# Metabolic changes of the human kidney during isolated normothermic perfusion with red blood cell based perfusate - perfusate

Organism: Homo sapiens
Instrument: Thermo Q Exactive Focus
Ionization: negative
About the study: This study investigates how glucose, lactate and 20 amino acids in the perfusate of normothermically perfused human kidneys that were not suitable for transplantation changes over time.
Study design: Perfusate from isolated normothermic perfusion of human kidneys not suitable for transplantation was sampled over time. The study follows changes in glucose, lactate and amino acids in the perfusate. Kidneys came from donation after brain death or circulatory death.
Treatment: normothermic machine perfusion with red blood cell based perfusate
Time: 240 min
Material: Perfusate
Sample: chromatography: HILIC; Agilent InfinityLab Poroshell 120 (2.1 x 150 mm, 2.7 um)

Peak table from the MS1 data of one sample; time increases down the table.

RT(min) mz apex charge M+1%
5.84 145.077 1.4e5 1 10
5.84 161.108 1.2e5 - -
5.84 89.047 8.8e4 - -
5.84 92.058 6.9e4 - -
5.85 131.061 4.6e4 - -
5.85 285.270 3.3e4 - -
5.85 173.829 3.1e4 - -
5.87 89.047 9.5e4 - -
5.90 92.011 6.1e4 - -
5.90 116.010 5.8e4 - -
5.94 209.129 3.3e4 - -
5.96 132.027 3.9e4 - -
5.97 105.019 4.0e4 - -
6.05 349.074 1.8e5 - -
6.05 319.152 4.4e4 - -
6.07 119.947 2.4e5 - -
6.07 127.001 1.1e5 - -
6.08 89.046 6.1e4 - -
6.13 217.854 3.6e4 - -
6.14 127.001 1.2e5 - -
6.14 105.019 4.3e4 - -
6.16 92.058 4.2e4 - -
6.19 92.011 4.2e4 - -
6.21 105.019 4.4e4 - -
6.22 132.012 3.3e4 - -
6.27 149.108 2.5e5 - -
6.27 160.954 8.9e4 - -
6.29 160.022 3.9e4 - -
6.31 105.019 3.8e4 - -
6.33 89.047 4.1e4 - -
6.33 333.131 3.5e4 - -
6.34 105.019 3.8e4 - -
6.34 92.059 3.1e4 - -
6.38 105.019 4.3e4 - -
6.41 192.078 4.6e4 - -
6.43 89.002 4.1e4 - -
6.44 279.233 3.4e4 - -
6.46 89.047 3.8e4 - -
6.48 105.019 4.6e4 - -
6.54 89.002 3.0e4 - -
6.54 151.040 3.9e4 - -
6.58 118.927 3.4e4 - -
6.59 344.037 3.6e4 - -
6.62 105.019 4.9e4 - -
6.62 155.874 3.8e4 - -
6.76 105.019 5.0e4 - -
6.76 301.238 3.1e4 - -
6.77 105.047 7.3e4 - -
6.78 204.067 3.3e4 - -
6.80 104.043 8.5e4 - -
6.90 201.057 4.1e4 - -
6.91 207.089 3.1e4 - -
7.10 74.033 3.4e4 - -
7.12 247.892 7.0e4 - -
7.33 248.080 3.5e4 - -
7.35 101.981 3.9e4 - -
7.43 105.989 3.2e4 - -
7.52 140.986 8.8e4 - -
7.54 127.001 2.5e5 - -
7.58 166.054 2.7e5 - -
7.60 332.084 9.3e4 - -
7.60 209.067 4.6e4 - -
7.61 147.004 4.8e4 - -
7.72 190.859 2.3e5 - -
7.74 245.043 8.8e4 - -
7.75 217.878 1.2e5 - -
7.75 244.897 6.5e4 - -
7.79 192.856 1.5e5 - -
7.80 144.866 4.1e4 - -
7.80 285.001 3.8e4 - -
7.81 232.105 3.6e4 - -
7.82 185.093 9.5e4 - -
7.83 247.124 4.4e4 - -
7.83 219.875 3.9e4 - -
7.84 215.033 5.3e4 - -
7.87 221.071 6.3e4 - -
7.87 216.036 3.7e4 - -
7.88 272.062 1.7e5 - -
7.88 250.099 7.5e4 - -
7.88 221.053 2.8e5 - -
7.88 185.076 2.2e5 - -
7.88 223.050 9.5e4 - -
7.88 218.043 3.8e4 - -
7.89 217.040 3.5e4 - -
7.89 271.116 3.1e4 - -
7.90 243.055 4.0e4 - -
7.90 251.100 3.5e4 - -
7.91 245.062 4.7e4 - -
7.91 244.058 4.3e4 - -
7.93 105.049 3.1e4 - -
7.94 119.070 3.3e4 - -
7.94 245.114 3.2e4 - -
7.95 245.097 1.1e5 - -
7.95 248.089 7.2e4 - -
7.97 124.066 6.9e4 - -
7.99 117.049 3.4e4 - -
7.99 180.059 3.1e4 - -
8.00 129.019 3.1e4 - -
8.01 167.065 3.5e4 - -
8.02 181.063 4.5e4 - -
8.05 242.052 5.9e4 - -
8.06 167.021 3.1e4 - -
8.07 160.935 1.6e5 - -
8.07 286.025 1.3e5 - -
8.08 168.089 3.2e4 - -
8.09 237.077 9.2e4 - -
8.09 281.099 6.7e4 - -
8.09 167.083 5.0e4 - -
8.09 156.912 5.6e4 - -
8.13 218.103 1.1e5 - -
8.17 152.996 5.2e4 - -
8.18 119.070 3.2e4 - -
8.20 199.969 6.7e4 - -
8.21 160.061 7.5e4 - -
8.22 187.092 5.5e4 - -
8.22 266.088 5.7e4 - -
8.23 75.009 2.5e5 - -
8.23 223.028 1.3e5 - -
8.24 220.049 4.5e4 - -
8.24 116.035 6.4e4 - -
8.25 292.115 1.4e5 1 11
8.27 209.041 9.7e4 - -
8.27 328.124 8.4e4 1 18
8.27 245.971 4.8e4 - -
8.27 263.075 4.5e4 - -
8.27 229.119 2.2e5 - -
8.27 231.023 5.1e4 - -
8.27 130.051 3.4e4 - -
8.29 213.012 3.4e4 - -
8.29 371.136 2.0e5 1 14
8.29 245.070 1.4e5 - -
8.29 310.114 9.2e4 - -
8.29 227.960 7.9e4 - -
8.29 131.045 6.9e4 - -
8.29 376.164 6.1e4 - -
8.29 315.142 4.2e4 - -
8.29 132.049 3.4e4 - -
8.32 203.053 6.9e4 - -
8.33 190.052 1.4e5 - -
8.33 187.042 8.7e4 - -
8.33 279.089 5.9e4 - -
8.33 188.045 5.6e4 - -
8.33 193.062 5.3e4 - -
8.33 191.056 4.2e4 - -
8.33 282.099 4.2e4 - -
8.34 370.140 5.4e4 - -
8.34 227.077 4.3e4 - -
8.35 280.997 9.8e4 - -
8.36 127.076 8.5e4 - -
8.36 172.069 5.9e4 - -
8.36 215.129 4.7e4 - -
8.36 163.061 4.6e4 - -
8.37 242.096 3.9e4 - -
8.39 140.986 6.9e4 - -
8.40 141.067 3.3e4 - -
8.41 299.007 3.2e4 - -
8.41 285.045 2.2e5 1 7
8.41 346.150 5.7e4 - -
8.41 283.078 5.1e4 - -
8.41 246.075 5.0e4 - -
8.41 260.059 4.1e4 - -
8.42 186.060 3.5e4 - -
8.43 284.049 5.8e4 - -
8.43 326.088 4.4e4 - -
8.43 351.178 3.2e4 - -
8.43 115.004 2.9e4 - -
8.44 147.045 8.0e4 - -
8.47 214.047 5.5e4 - -
8.47 162.893 3.9e4 - -
8.50 140.986 8.4e4 - -
8.51 287.081 7.4e4 - -
8.51 159.894 3.2e4 - -
8.51 218.103 3.0e4 - -
8.55 119.070 3.2e4 - -
8.55 173.045 5.3e4 - -
8.57 230.012 3.7e4 - -
8.59 212.089 1.1e5 - -
8.61 160.892 2.9e4 - -
8.61 180.956 3.4e4 - -
8.62 312.166 4.2e4 - -
8.63 115.921 8.3e4 - -
8.64 226.075 8.9e4 - -
8.64 131.035 5.2e4 - -
8.64 131.084 3.9e4 - -
8.64 238.870 3.4e4 - -
8.64 250.068 8.3e4 - -
8.66 132.091 4.6e4 - -
8.66 98.967 1.4e5 - -
8.66 130.957 6.5e4 - -
8.66 223.028 3.4e4 - -
8.66 237.871 3.1e4 - -
8.67 130.126 3.0e4 - -
8.68 417.173 5.0e4 - -
8.68 240.871 4.7e4 - -
8.69 123.902 8.6e4 - -
8.69 308.060 5.0e4 - -
8.70 140.986 8.5e4 - -
8.71 173.056 2.5e5 - -
8.71 176.983 8.1e4 - -
8.71 236.052 3.6e4 - -
